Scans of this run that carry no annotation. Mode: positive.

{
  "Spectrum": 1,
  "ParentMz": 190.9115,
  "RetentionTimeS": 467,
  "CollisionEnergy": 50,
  "data": [[47.7745, 81], [51.1776, 98], [64.4994, 92], [67.1655, 80], [84.3621, 98], [95.6318, 86], [104.3910, 76], [108.9030, 81], [110.4402, 79], [141.5746, 100]]
}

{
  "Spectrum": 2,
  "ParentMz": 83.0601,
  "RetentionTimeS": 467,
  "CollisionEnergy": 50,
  "data": [[42.0337, 100], [83.0603, 12]]
}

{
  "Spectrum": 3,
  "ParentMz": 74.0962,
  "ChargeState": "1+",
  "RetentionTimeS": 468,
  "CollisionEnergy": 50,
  "data": [[46.0650, 11], [74.0963, 100]]
}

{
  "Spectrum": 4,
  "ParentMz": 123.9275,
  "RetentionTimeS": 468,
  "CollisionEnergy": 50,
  "data": [[64.0834, 97], [69.0798, 100]]
}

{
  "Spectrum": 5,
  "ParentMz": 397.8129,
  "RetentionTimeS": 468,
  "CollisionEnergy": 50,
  "data": [[171.9995, 100], [324.1333, 98]]
}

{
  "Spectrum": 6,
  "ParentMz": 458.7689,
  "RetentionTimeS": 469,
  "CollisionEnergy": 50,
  "data": [[122.9244, 100], [206.8855, 14]]
}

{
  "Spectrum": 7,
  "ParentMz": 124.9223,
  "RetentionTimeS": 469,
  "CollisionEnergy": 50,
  "data": [[40.9612, 100], [107.0606, 12]]
}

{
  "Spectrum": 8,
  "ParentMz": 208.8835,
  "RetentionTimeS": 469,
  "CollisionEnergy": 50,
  "data": [[52.1367, 81], [59.0627, 73], [97.2738, 71], [124.9229, 100], [168.7535, 82]]
}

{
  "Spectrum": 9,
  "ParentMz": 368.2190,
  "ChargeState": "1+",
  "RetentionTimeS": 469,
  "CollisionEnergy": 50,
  "data": [[70.4159, 93], [70.6976, 100], [84.5188, 93], [95.0276, 98], [300.7686, 98]]
}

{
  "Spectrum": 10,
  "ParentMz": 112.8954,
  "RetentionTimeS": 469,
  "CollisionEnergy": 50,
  "data": [[40.9437, 14], [44.0493, 22], [70.0651, 92], [96.0807, 100], [112.8947, 24]]
}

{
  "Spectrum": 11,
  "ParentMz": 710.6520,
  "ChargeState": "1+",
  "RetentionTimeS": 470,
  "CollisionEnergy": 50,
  "data": [[122.9149, 29], [122.9249, 100], [164.8514, 28], [194.1810, 33], [206.8860, 49], [329.7085, 28], [413.1551, 29], [692.6500, 34]]
}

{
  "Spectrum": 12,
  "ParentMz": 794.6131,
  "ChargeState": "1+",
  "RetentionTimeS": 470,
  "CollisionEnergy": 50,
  "data": [[122.9245, 100], [206.8862, 59], [290.8456, 40], [585.3133, 32]]
}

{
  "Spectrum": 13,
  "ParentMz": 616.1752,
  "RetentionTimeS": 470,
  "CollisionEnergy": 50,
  "data": [[234.1012, 12], [319.9237, 13], [482.1207, 14], [483.1181, 14], [497.1425, 36], [498.1496, 82], [557.1606, 76], [616.1790, 100]]
}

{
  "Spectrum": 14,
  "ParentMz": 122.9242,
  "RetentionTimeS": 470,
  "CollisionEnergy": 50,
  "data": [[76.0941, 100], [80.0496, 74], [113.1221, 17]]
}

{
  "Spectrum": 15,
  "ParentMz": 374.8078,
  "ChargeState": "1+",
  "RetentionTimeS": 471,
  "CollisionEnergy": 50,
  "data": [[77.0664, 78], [124.0542, 94], [189.9108, 97], [295.7139, 100], [368.2358, 86]]
}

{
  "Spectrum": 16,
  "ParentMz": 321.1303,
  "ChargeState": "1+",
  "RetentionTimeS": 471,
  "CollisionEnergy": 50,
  "data": [[51.4762, 88], [70.9637, 90], [84.0999, 85], [100.2213, 93], [102.5369, 92], [159.7599, 89], [178.4945, 100]]
}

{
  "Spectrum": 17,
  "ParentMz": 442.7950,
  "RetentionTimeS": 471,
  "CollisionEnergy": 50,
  "data": [[96.2379, 80], [106.2937, 74], [122.9251, 100], [126.2647, 81], [144.1728, 73]]
}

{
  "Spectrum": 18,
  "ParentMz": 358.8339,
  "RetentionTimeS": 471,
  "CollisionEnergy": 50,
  "data": [[60.7653, 89], [132.9473, 85], [167.7190, 81], [171.1544, 95], [191.0611, 100]]
}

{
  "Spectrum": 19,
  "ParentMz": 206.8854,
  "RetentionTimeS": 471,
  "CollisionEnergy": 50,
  "data": [[80.4005, 33], [90.4366, 34], [122.9246, 100]]
}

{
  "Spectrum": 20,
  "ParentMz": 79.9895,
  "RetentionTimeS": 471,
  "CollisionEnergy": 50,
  "data": [[44.2255, 97], [50.2541, 100]]
}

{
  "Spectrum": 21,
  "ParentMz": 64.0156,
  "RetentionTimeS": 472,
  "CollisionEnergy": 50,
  "data": [[40.1228, 100], [43.0983, 86], [44.5880, 71], [44.7323, 70], [45.2411, 71], [45.3126, 72], [53.4207, 77], [55.1430, 73], [59.8804, 77], [60.9989, 74]]
}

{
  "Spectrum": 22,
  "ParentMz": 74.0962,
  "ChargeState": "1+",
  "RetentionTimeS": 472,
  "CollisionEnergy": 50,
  "data": [[46.0650, 11], [74.0963, 100]]
}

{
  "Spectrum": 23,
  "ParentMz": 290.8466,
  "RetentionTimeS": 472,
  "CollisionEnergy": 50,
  "data": [[57.2052, 10], [88.5136, 12], [99.3785, 13], [122.9243, 100]]
}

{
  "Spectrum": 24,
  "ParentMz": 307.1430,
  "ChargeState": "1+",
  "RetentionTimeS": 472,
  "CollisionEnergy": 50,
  "data": [[52.2009, 47], [52.5848, 51], [70.7089, 58], [85.0078, 43], [94.6277, 54], [119.2374, 45], [187.0532, 80], [213.5905, 45], [234.3683, 49], [261.1369, 100]]
}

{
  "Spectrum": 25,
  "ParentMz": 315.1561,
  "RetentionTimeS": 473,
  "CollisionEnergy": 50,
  "data": [[84.8538, 100], [187.2688, 92]]
}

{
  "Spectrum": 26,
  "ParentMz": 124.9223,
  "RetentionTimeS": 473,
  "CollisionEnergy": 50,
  "data": [[40.9612, 100], [87.9385, 43], [107.0604, 52], [116.0734, 46]]
}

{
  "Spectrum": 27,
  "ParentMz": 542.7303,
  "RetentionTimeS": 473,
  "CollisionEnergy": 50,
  "data": [[94.2019, 44], [122.9243, 100], [209.2801, 35], [384.2682, 37]]
}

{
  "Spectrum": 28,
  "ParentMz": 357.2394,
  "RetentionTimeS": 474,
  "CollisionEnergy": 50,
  "data": [[63.7316, 90], [78.8162, 83], [84.4953, 93], [102.4890, 85], [148.0370, 74], [308.8562, 88], [350.0838, 100]]
}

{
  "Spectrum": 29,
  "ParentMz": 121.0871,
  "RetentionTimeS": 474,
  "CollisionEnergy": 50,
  "data": [[74.0784, 100], [78.6145, 10], [94.3452, 10], [103.6830, 9], [121.0875, 34]]
}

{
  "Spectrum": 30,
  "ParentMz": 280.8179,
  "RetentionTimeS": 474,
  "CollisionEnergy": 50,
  "data": [[57.7172, 86], [112.8954, 100], [131.6670, 68], [133.9356, 74], [175.6320, 70], [178.4483, 74], [256.2080, 85]]
}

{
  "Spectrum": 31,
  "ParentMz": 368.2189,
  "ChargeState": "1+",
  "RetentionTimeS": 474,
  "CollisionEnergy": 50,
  "data": [[84.4425, 84], [98.2109, 83], [135.3302, 88], [165.9463, 100]]
}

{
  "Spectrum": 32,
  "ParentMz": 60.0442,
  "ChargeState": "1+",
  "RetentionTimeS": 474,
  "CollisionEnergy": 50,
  "data": [[40.3260, 1], [42.0336, 2], [43.0177, 35], [60.0443, 100]]
}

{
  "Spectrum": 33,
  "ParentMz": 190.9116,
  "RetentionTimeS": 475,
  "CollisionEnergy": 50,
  "data": [[48.8754, 97], [62.1039, 92], [65.4507, 100], [81.3512, 93], [155.4242, 94], [156.6194, 89]]
}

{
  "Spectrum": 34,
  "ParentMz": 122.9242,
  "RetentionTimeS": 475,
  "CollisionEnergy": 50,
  "data": [[51.0119, 17], [57.8908, 20], [76.0941, 100], [80.0494, 54], [115.0840, 16]]
}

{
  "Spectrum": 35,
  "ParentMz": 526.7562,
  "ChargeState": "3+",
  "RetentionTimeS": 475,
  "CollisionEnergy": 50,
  "data": [[151.5483, 86], [230.1673, 88], [313.4301, 84], [508.7991, 83], [550.3602, 99], [561.7431, 100], [603.5283, 83], [688.5891, 98], [1379.3903, 90], [1494.6738, 82]]
}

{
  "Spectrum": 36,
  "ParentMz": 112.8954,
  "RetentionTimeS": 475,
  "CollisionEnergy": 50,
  "data": [[44.0494, 17], [58.0651, 19], [70.0650, 100], [96.0806, 89]]
}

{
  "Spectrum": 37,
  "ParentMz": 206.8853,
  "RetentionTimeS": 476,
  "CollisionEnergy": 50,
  "data": [[70.2150, 91], [77.5501, 85], [94.3449, 87], [94.6727, 80], [122.9238, 100], [140.7344, 83]]
}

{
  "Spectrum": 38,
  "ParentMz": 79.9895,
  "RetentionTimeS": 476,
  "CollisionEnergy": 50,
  "data": [[44.1920, 83], [57.8926, 100], [74.8770, 87]]
}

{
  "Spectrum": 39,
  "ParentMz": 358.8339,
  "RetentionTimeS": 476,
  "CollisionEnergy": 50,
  "data": [[58.8123, 84], [65.8262, 79], [91.3992, 81], [137.2263, 94], [243.6200, 82], [261.0764, 100]]
}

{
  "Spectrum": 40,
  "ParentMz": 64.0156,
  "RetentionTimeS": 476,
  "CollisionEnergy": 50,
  "data": [[41.0994, 88], [42.2088, 72], [42.9845, 74], [47.0763, 77], [48.9888, 73], [49.0895, 78], [56.8775, 100], [58.5121, 76], [59.9499, 72], [60.0990, 87]]
}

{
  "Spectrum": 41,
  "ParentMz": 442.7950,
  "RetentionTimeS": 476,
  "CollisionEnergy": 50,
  "data": [[54.4213, 84], [55.8157, 100], [65.6986, 82], [79.2455, 100], [94.5802, 100], [138.0706, 86], [298.0280, 82]]
}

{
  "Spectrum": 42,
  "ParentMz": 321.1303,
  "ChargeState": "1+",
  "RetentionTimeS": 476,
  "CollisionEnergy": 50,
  "data": [[54.7891, 93], [93.4369, 96], [97.5087, 91], [222.5227, 97], [268.6434, 100]]
}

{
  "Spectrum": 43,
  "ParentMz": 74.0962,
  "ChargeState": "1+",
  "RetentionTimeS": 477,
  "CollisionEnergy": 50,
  "data": [[46.0650, 10], [74.0963, 100]]
}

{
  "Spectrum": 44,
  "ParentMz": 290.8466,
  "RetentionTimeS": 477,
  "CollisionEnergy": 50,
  "data": [[75.1280, 23], [80.8787, 29], [82.8831, 25], [87.6909, 27], [120.5480, 25], [122.9243, 100]]
}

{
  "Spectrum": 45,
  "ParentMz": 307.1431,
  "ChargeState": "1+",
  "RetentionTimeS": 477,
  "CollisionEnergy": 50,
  "data": [[68.8845, 18], [117.9673, 20], [129.8616, 18], [185.0372, 35], [187.0535, 66], [259.1229, 27], [261.1376, 100], [294.8009, 20]]
}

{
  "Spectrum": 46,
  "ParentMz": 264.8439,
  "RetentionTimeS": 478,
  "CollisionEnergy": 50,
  "data": [[95.0272, 92], [112.8957, 100], [142.9680, 67], [192.1152, 69], [200.0073, 63]]
}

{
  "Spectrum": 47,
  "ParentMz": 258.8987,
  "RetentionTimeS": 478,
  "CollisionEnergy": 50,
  "data": [[50.3858, 70], [64.2176, 61], [74.1771, 70], [115.9865, 81], [132.6427, 66], [161.6494, 72], [185.0581, 100], [217.6054, 74], [233.1279, 67]]
}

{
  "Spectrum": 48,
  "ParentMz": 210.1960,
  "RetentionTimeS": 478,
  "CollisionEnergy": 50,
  "data": [[51.1721, 78], [57.0832, 72], [57.7900, 73], [66.5823, 85], [85.1709, 74], [87.3488, 74], [96.2310, 76], [139.1236, 100]]
}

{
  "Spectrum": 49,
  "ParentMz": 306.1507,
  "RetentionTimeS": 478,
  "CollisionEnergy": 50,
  "data": [[63.6720, 65], [108.6594, 65], [121.8797, 61], [260.1465, 100]]
}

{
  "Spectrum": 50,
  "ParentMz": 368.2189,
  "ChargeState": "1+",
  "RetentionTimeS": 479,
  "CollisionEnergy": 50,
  "data": [[131.0978, 94], [146.1660, 83], [233.9144, 100], [242.8834, 75]]
}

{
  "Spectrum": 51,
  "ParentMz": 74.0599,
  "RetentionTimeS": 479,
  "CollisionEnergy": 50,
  "data": [[46.0650, 100], [74.0599, 5]]
}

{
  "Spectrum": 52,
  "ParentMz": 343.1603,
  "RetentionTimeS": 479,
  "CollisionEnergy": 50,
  "data": [[54.9765, 54], [110.0710, 100], [156.0773, 68], [204.1341, 47]]
}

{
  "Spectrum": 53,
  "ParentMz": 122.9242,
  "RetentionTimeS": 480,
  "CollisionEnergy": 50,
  "data": [[58.9621, 19], [59.9461, 20], [76.0941, 100], [80.0493, 51], [89.0488, 21]]
}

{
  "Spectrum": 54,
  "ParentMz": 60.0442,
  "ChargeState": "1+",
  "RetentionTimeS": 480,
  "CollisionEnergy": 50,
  "data": [[42.0336, 4], [43.0177, 39], [60.0443, 100]]
}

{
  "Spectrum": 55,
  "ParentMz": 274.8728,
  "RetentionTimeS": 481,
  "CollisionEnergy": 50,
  "data": [[55.5854, 70], [66.5131, 77], [74.7287, 64], [95.2258, 69], [95.3998, 70], [122.9246, 100], [176.3555, 70], [216.2071, 76]]
}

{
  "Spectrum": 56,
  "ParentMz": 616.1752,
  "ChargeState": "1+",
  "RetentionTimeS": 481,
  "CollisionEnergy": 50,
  "data": [[125.9246, 8], [382.3069, 9], [497.1391, 50], [498.1508, 59], [557.1618, 72], [616.1733, 100]]
}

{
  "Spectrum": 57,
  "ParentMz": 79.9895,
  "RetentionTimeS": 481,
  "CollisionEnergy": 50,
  "data": [[46.4736, 100], [50.8951, 79], [58.1590, 82], [63.7857, 83], [67.9809, 75], [75.1785, 90]]
}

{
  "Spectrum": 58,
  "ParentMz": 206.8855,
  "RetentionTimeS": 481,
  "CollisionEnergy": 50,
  "data": [[60.8079, 92], [188.3991, 100]]
}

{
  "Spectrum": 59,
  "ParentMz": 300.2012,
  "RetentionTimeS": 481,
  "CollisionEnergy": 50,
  "data": [[82.9907, 100], [156.1051, 85], [230.0071, 89], [241.9274, 84], [276.8712, 83]]
}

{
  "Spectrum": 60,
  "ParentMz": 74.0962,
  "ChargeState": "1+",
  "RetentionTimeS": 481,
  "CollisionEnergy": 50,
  "data": [[46.0650, 11], [74.0963, 100]]
}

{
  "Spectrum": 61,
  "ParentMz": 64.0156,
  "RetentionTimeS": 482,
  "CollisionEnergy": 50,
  "data": [[52.2514, 100], [54.8326, 97]]
}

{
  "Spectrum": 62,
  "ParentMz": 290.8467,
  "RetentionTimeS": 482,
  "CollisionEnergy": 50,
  "data": [[54.0399, 77], [122.9246, 100], [125.0857, 85], [209.0810, 82]]
}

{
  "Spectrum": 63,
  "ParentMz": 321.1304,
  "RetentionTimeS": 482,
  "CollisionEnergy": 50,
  "data": [[75.1057, 80], [77.9128, 75], [123.0189, 71], [169.8630, 80], [196.8057, 100], [197.0744, 86], [200.8105, 78], [201.9429, 71], [278.2319, 77], [306.1133, 74]]
}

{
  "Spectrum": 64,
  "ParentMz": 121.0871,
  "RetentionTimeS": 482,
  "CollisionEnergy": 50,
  "data": [[59.0197, 10], [74.0785, 100], [114.1148, 10], [121.0869, 14]]
}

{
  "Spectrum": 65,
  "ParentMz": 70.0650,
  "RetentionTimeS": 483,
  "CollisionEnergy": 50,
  "data": [[42.5376, 12], [70.0649, 100]]
}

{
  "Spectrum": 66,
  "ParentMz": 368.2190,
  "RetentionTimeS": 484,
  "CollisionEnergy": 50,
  "data": [[50.2718, 100], [64.6835, 90], [79.8871, 81], [115.4392, 83], [130.0465, 86], [178.3855, 100]]
}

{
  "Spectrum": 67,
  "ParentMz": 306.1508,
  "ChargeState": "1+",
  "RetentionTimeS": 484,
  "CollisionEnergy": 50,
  "data": [[118.0864, 47], [186.0606, 66], [260.1452, 100], [278.8676, 47]]
}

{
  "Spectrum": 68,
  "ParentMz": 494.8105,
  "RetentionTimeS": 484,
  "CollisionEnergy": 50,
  "data": [[109.7884, 99], [201.9390, 79], [214.9190, 87], [217.0984, 98], [350.6474, 100]]
}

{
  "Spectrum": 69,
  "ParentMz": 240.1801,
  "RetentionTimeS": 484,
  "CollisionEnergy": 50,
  "data": [[50.8787, 96], [88.0508, 96], [127.9205, 100], [186.3620, 86]]
}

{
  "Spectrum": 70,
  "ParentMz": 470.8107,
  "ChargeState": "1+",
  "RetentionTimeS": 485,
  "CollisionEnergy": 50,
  "data": [[57.1927, 82], [59.5823, 82], [63.4867, 100], [101.5354, 84], [118.7948, 77], [234.9216, 84], [274.8073, 86], [355.4793, 86], [406.1371, 80]]
}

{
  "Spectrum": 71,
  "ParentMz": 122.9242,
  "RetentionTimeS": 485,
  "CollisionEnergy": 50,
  "data": [[49.9381, 17], [76.0894, 18], [76.0940, 100], [80.0495, 54], [93.0383, 18], [112.9605, 15]]
}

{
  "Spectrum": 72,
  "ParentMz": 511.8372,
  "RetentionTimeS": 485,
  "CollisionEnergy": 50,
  "data": [[241.8101, 89], [394.4116, 95], [464.5653, 100]]
}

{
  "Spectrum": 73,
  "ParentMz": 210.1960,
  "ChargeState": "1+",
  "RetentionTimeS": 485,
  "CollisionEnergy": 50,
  "data": [[59.1478, 87], [60.4273, 73], [106.5137, 72], [139.1233, 97], [155.2070, 82], [159.4551, 100]]
}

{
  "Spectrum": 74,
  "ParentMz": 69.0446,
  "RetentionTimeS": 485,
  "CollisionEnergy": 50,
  "data": [[67.2593, 14], [69.0445, 100]]
}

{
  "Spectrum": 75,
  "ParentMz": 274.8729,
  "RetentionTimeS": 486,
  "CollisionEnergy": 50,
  "data": [[87.2136, 82], [157.2808, 100], [190.0057, 92]]
}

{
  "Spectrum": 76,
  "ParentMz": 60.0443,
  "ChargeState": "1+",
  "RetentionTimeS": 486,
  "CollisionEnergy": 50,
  "data": [[42.0337, 3], [43.0178, 37], [60.0443, 100]]
}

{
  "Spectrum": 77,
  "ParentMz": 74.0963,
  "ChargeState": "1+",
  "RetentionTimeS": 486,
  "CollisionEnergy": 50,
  "data": [[46.0650, 10], [74.0964, 100]]
}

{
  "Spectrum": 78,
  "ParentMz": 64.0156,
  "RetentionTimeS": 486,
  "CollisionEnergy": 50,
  "data": [[51.6559, 100]]
}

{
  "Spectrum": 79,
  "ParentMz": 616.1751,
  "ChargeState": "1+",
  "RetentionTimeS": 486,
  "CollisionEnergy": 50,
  "data": [[483.1273, 24], [497.1393, 67], [498.1480, 100], [557.1601, 76], [616.1771, 99]]
}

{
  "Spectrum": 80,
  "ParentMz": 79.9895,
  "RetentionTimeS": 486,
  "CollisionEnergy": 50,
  "data": [[40.8845, 87], [48.3420, 82], [61.2675, 100], [62.2061, 88], [73.5937, 100]]
}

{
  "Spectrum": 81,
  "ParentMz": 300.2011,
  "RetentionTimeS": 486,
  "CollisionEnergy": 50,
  "data": [[50.2929, 95], [62.6711, 100], [128.0636, 95], [163.4430, 81], [202.6609, 81], [226.4325, 92]]
}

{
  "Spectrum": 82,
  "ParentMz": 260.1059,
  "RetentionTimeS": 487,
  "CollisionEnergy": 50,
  "data": [[73.5624, 32], [100.6369, 31], [125.1858, 36], [201.0938, 100]]
}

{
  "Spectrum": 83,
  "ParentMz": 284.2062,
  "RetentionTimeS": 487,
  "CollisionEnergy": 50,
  "data": [[69.9489, 100], [159.8375, 91], [241.7550, 83], [249.7309, 79]]
}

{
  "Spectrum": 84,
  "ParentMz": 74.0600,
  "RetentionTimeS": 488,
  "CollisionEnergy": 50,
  "data": [[46.0650, 100], [74.0599, 6]]
}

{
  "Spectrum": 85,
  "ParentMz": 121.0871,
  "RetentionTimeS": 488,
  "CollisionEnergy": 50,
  "data": [[74.0784, 100], [74.0834, 13], [81.9863, 10], [100.1386, 9], [121.0873, 21]]
}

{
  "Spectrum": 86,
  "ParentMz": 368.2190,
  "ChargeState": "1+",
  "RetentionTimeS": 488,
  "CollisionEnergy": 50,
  "data": [[95.0125, 100]]
}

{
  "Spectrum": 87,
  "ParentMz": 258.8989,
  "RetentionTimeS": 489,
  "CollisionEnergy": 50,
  "data": [[122.9259, 91], [183.0430, 100], [185.0592, 98], [257.1257, 78]]
}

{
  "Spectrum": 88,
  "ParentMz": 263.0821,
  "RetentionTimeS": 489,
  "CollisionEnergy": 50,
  "data": [[50.4324, 89], [70.0336, 83], [75.3861, 96], [77.2048, 88], [81.3476, 85], [84.1740, 85], [85.7999, 83], [109.9572, 100], [129.3934, 83], [209.6339, 88]]
}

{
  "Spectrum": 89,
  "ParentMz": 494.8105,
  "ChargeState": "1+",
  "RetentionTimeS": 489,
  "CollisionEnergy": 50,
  "data": [[159.8957, 80], [170.1189, 92], [401.6635, 93], [440.1902, 100]]
}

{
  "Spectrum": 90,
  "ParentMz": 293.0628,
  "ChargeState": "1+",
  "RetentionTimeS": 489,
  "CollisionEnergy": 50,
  "data": [[82.6278, 82], [262.0099, 90], [267.2890, 83], [275.9101, 100]]
}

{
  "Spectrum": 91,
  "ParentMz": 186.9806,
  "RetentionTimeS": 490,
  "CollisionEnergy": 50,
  "data": [[70.0651, 100], [118.9673, 3], [119.9748, 4]]
}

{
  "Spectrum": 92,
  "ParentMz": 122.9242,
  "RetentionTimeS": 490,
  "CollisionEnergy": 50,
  "data": [[76.0942, 100], [80.0498, 57], [96.0440, 24]]
}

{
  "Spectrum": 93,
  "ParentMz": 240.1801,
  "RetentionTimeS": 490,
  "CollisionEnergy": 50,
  "data": [[53.9085, 86], [59.9869, 95], [83.0126, 87], [89.0595, 89], [101.9744, 86], [229.1662, 93], [234.9684, 100]]
}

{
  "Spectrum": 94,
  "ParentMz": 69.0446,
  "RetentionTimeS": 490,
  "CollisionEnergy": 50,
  "data": [[44.6992, 11], [66.1950, 11], [69.0446, 100]]
}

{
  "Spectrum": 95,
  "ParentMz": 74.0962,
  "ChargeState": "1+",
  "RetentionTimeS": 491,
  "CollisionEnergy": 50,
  "data": [[46.0650, 11], [74.0963, 100]]
}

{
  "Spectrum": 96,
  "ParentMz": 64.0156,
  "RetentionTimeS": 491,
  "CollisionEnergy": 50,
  "data": [[62.9663, 100]]
}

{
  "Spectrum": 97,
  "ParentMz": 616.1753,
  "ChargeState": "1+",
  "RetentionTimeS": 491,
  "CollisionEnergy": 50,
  "data": [[84.0069, 13], [118.0721, 10], [412.6780, 11], [482.1143, 14], [483.1295, 14], [497.1425, 49], [498.1512, 96], [557.1636, 84], [616.1766, 100]]
}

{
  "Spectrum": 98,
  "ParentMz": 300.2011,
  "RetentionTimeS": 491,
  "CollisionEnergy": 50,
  "data": [[50.4487, 76], [81.4201, 100], [89.6158, 84], [117.0639, 83], [172.4552, 99]]
}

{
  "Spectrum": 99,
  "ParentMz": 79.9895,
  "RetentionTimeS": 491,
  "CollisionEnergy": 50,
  "data": [[51.1698, 81], [51.2761, 100], [58.5486, 83], [61.4830, 83], [62.9052, 82], [70.6351, 89]]
}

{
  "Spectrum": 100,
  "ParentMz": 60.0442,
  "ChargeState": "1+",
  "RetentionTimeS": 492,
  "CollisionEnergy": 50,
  "data": [[42.0337, 2], [43.0178, 37], [49.2977, 1], [55.6877, 1], [60.0443, 100]]
}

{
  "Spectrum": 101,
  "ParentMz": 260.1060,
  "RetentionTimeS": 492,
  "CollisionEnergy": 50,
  "data": [[174.1447, 33], [186.3923, 33], [201.0932, 100], [238.4482, 38], [238.6608, 38]]
}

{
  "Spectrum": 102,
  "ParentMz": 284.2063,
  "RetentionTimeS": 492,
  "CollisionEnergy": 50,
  "data": [[52.3306, 67], [59.3163, 73], [63.4504, 71], [78.6789, 59], [78.8298, 60], [137.3322, 69], [246.8002, 100]]
}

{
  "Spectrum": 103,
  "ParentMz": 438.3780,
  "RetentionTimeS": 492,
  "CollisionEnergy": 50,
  "data": [[84.9072, 70], [89.0598, 93], [265.3083, 74], [279.8633, 71], [426.2538, 100]]
}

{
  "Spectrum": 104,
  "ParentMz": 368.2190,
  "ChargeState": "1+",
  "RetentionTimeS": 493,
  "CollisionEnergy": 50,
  "data": [[65.9320, 70], [110.0720, 100], [135.0699, 63], [274.8953, 72]]
}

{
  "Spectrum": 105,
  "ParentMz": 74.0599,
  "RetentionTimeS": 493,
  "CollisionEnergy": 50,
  "data": [[46.0650, 100]]
}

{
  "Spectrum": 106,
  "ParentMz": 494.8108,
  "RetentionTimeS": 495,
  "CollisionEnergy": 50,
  "data": [[112.4968, 68], [237.3450, 80], [338.0510, 100], [433.3287, 77]]
}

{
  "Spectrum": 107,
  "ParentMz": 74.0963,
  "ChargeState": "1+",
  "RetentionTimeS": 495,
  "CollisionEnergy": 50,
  "data": [[46.0650, 10], [74.0963, 100]]
}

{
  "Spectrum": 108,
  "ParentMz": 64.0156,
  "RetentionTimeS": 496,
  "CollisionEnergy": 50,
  "data": [[56.6183, 100]]
}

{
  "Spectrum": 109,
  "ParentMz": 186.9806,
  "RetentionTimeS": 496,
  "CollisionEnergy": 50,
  "data": [[70.0650, 100], [90.1093, 5], [118.9668, 9], [119.9749, 8], [181.1139, 6]]
}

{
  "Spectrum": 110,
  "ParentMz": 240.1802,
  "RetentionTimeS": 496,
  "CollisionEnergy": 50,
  "data": [[87.9169, 100], [153.4381, 96]]
}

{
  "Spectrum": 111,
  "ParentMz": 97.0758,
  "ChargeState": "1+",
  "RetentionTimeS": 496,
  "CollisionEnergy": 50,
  "data": [[63.5111, 9], [97.0757, 100]]
}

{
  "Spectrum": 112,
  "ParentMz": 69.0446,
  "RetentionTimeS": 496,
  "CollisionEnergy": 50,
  "data": [[40.4554, 8], [41.4598, 8], [45.5204, 8], [54.4803, 8], [57.6965, 7], [69.0447, 100]]
}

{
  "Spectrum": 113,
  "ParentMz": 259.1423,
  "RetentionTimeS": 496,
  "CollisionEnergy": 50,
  "data": [[104.0616, 62], [116.8669, 59], [167.0728, 100], [236.0005, 55]]
}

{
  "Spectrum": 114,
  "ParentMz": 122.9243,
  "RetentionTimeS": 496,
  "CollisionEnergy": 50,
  "data": [[76.0941, 100], [80.0496, 54]]
}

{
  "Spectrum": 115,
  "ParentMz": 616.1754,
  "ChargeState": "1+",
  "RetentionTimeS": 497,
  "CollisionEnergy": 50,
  "data": [[68.0162, 16], [497.1439, 45], [498.1469, 75], [531.1093, 13], [557.1642, 56], [573.2980, 13], [616.1735, 100]]
}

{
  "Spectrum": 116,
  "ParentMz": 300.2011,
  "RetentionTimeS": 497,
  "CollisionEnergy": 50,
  "data": [[63.6691, 100], [77.6379, 86], [81.8751, 86], [98.7457, 85], [102.9091, 86], [161.8221, 100]]
}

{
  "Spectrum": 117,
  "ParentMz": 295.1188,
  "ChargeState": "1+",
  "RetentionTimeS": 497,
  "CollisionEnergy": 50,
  "data": [[105.5888, 100], [194.3679, 98]]
}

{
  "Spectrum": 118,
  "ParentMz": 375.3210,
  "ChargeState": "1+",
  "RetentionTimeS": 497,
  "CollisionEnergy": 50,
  "data": [[61.0748, 100], [87.0799, 97], [150.1722, 82], [300.0090, 96]]
}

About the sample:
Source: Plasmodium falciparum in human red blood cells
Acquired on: Thermo Orbitrap Exploris 240
Sample: treatment: vehicle (DMSO); material: red blood cells; time: 8 h; strain: PfD7-GFP; health: infected; chromatography: HILIC; Atlantis Premier BEH Z-HILIC (100 x 2.1mm, 1.7um)
Data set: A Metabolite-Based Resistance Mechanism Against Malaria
